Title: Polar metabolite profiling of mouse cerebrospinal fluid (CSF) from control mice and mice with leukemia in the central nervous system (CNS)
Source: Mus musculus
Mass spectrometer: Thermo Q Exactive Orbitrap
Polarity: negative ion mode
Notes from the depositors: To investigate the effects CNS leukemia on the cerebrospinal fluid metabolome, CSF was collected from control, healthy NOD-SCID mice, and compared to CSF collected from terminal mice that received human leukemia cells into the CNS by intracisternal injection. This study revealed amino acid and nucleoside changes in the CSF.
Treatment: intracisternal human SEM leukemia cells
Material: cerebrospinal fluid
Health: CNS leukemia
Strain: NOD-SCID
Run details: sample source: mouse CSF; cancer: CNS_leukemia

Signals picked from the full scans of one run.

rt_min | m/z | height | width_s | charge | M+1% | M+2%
4.41 | 229.993 | 1.6e6 | 5 | - | - | -
4.43 | 307.131 | 5.9e5 | 14 | - | - | -
4.44 | 168.984 | 5.7e6 | 113 | - | - | -
4.44 | 123.986 | 3.1e6 | 22 | - | - | -
4.44 | 394.916 | 2.8e6 | 6 | - | - | -
4.46 | 307.004 | 2.5e6 | 14 | - | - | -
4.46 | 305.979 | 1.5e6 | 8 | - | - | -
4.46 | 395.169 | 3.3e6 | 6 | - | - | -
4.46 | 262.983 | 2.9e6 | 8 | - | - | -
4.46 | 134.007 | 2.9e6 | 13 | - | - | -
4.46 | 310.977 | 2.3e6 | 6 | - | - | -
4.46 | 243.985 | 1.8e6 | 11 | - | - | -
4.46 | 416.948 | 1.5e6 | 4 | - | - | -
4.48 | 258.999 | 9.5e5 | 9 | - | - | -
4.49 | 212.018 | 2.6e6 | 9 | - | - | -
4.49 | 228.008 | 1.6e6 | 5 | - | - | -
4.52 | 353.975 | 5.6e6 | 57 | - | - | -
4.52 | 305.970 | 5.1e6 | 52 | - | - | -
4.52 | 240.052 | 1.9e6 | 7 | - | - | -
4.52 | 259.963 | 1.6e6 | 5 | - | - | -
4.52 | 234.985 | 1.4e6 | 4 | - | - | -
4.54 | 395.173 | 4.3e6 | 12 | - | - | -
4.54 | 791.018 | 3.8e6 | 6 | - | - | -
4.54 | 257.959 | 2.8e6 | 6 | - | - | -
4.54 | 229.992 | 1.9e6 | 5 | - | - | -
4.54 | 234.970 | 1.6e6 | 9 | - | - | -
4.54 | 226.018 | 1.3e6 | 3 | - | - | -
4.54 | 176.984 | 1.2e6 | 6 | - | - | -
4.56 | 309.993 | 6.6e5 | 9 | - | - | -
4.57 | 257.871 | 5.0e6 | 20 | - | - | -
4.57 | 306.967 | 3.3e6 | 5 | - | - | -
4.57 | 103.040 | 2.7e6 | 30 | - | - | -
4.57 | 394.886 | 2.1e6 | 3 | - | - | -
4.57 | 293.968 | 1.8e6 | 5 | - | - | -
4.57 | 395.016 | 1.6e6 | 21 | - | - | -
4.57 | 416.947 | 1.1e6 | 5 | - | - | -
4.59 | 426.953 | 7.2e5 | 8 | - | - | -
4.60 | 162.002 | 5.3e6 | 54 | - | - | -
4.60 | 75.009 | 3.8e6 | 41 | - | - | -
4.60 | 256.974 | 2.8e6 | 27 | - | - | -
4.60 | 178.987 | 2.4e6 | 17 | - | - | -
4.60 | 173.007 | 1.9e6 | 6 | - | - | -
4.60 | 258.012 | 1.8e6 | 5 | - | - | -
4.60 | 824.912 | 1.7e6 | 6 | - | - | -
4.60 | 291.957 | 1.5e6 | 3 | - | - | -
4.60 | 278.999 | 1.4e6 | 3 | - | - | -
4.60 | 322.989 | 1.3e6 | 8 | - | - | -
4.61 | 306.843 | 6.8e5 | 13 | - | - | -
4.62 | 812.923 | 4.2e6 | 54 | - | - | -
4.62 | 243.990 | 1.5e6 | 9 | - | - | -
4.65 | 124.987 | 4.4e6 | 65 | - | - | -
4.65 | 138.988 | 4.3e6 | 6 | - | - | -
4.65 | 128.035 | 2.9e6 | 10 | - | - | -
4.65 | 228.008 | 2.4e6 | 7 | - | - | -
4.65 | 258.004 | 2.1e6 | 8 | - | - | -
4.65 | 110.025 | 1.9e6 | 6 | - | - | -
4.65 | 261.990 | 1.7e6 | 5 | - | - | -
4.68 | 394.751 | 4.4e6 | 6 | - | - | -
4.68 | 225.997 | 4.1e6 | 10 | - | - | -
4.68 | 154.996 | 3.6e6 | 14 | - | - | -
4.68 | 306.967 | 3.6e6 | 11 | - | - | -
4.68 | 198.002 | 2.8e6 | 46 | - | - | -
4.68 | 175.486 | 2.0e6 | 6 | - | - | -
4.69 | 307.004 | 2.5e6 | 14 | - | - | -
4.70 | 164.018 | 5.6e6 | 62 | - | - | -
4.70 | 175.010 | 4.4e6 | 71 | - | - | -
4.70 | 262.983 | 3.0e6 | 8 | - | - | -
4.70 | 229.016 | 2.0e6 | 8 | - | - | -
4.70 | 233.977 | 1.8e6 | 5 | - | - | -
4.73 | 171.015 | 5.2e6 | 44 | - | - | -
4.73 | 194.011 | 3.1e6 | 10 | - | - | -
4.73 | 226.009 | 3.1e6 | 6 | - | - | -
4.73 | 139.023 | 2.0e6 | 6 | - | - | -
4.75 | 257.869 | 5.2e6 | 5 | - | - | -
4.75 | 154.995 | 4.0e6 | 14 | - | - | -
4.75 | 257.959 | 3.7e6 | 6 | - | - | -
4.75 | 112.987 | 2.2e6 | 8 | - | - | -
4.75 | 289.954 | 2.2e6 | 4 | - | - | -
4.75 | 89.024 | 2.1e6 | 6 | - | - | -
4.75 | 241.975 | 1.8e6 | 6 | - | - | -
4.78 | 258.091 | 5.6e6 | 3 | - | - | -
4.78 | 214.995 | 3.1e6 | 19 | - | - | -
4.78 | 310.977 | 2.6e6 | 8 | - | - | -
4.78 | 234.970 | 1.9e6 | 6 | - | - | -
4.78 | 233.986 | 1.7e6 | 5 | - | - | -
4.81 | 94.996 | 2.5e6 | 6 | - | - | -
4.83 | 394.758 | 4.9e6 | 4 | - | - | -
4.83 | 257.872 | 4.2e6 | 6 | - | - | -
4.83 | 91.700 | 1.9e6 | 14 | - | - | -
4.85 | 395.016 | 1.7e6 | 10 | - | - | -
4.86 | 101.024 | 5.3e6 | 21 | - | - | -
4.86 | 87.009 | 5.0e6 | 33 | - | - | -
4.86 | 791.000 | 3.7e6 | 13 | - | - | -
4.86 | 258.004 | 3.6e6 | 5 | - | - | -
4.86 | 128.035 | 2.5e6 | 14 | - | - | -
4.86 | 261.989 | 2.2e6 | 17 | - | - | -
4.86 | 233.977 | 2.2e6 | 4 | - | - | -
4.86 | 103.004 | 1.7e6 | 10 | - | - | -
4.86 | 275.013 | 1.5e6 | 5 | - | - | -
4.89 | 259.963 | 1.7e6 | 8 | - | - | -
